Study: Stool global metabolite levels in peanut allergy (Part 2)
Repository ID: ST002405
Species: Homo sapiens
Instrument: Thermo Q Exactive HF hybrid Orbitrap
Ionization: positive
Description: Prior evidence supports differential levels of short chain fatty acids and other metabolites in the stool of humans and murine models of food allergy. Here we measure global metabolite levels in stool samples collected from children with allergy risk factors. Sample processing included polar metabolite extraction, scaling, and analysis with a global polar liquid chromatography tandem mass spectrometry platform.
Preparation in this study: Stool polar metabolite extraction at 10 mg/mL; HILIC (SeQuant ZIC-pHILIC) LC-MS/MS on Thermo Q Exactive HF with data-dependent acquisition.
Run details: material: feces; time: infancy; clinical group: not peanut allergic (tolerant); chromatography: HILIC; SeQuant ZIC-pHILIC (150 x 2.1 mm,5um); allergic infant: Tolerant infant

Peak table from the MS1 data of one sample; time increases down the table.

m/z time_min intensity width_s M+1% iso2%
80.063 28.06 1.2e5 11 - -
80.063 28.13 1.1e5 7 - -
143.040 28.28 1.5e5 21 - -
132.102 28.50 1.6e5 20 - -
213.099 28.59 1.5e5 21 - -
80.063 28.67 1.3e5 6 - -
144.983 28.72 3.9e5 33 2 -
213.099 28.72 1.7e5 23 - -
188.176 28.72 1.3e5 15 - -
122.007 28.76 2.0e5 53 - -
137.984 28.84 1.9e5 44 - -
146.981 28.84 1.2e5 45 - -
213.099 28.97 1.5e5 12 - -
132.102 28.97 1.5e5 30 - -
186.944 28.97 1.3e5 30 - -
186.944 29.06 1.2e5 14 13 13
143.040 29.23 2.4e5 71 - -
137.984 29.27 2.2e5 25 - -
133.098 29.27 1.2e5 17 - -
132.102 29.34 1.7e5 25 - -
213.099 29.36 1.8e5 38 - -
125.038 29.36 1.2e5 17 - -
80.037 29.36 1.2e5 21 - -
133.098 29.49 1.1e5 20 - -
213.099 29.51 1.7e5 33 - -
202.922 29.62 1.3e5 13 - -
143.040 29.69 2.2e5 13 - -
166.047 29.75 1.4e5 29 - -
186.944 29.80 1.4e5 33 - -
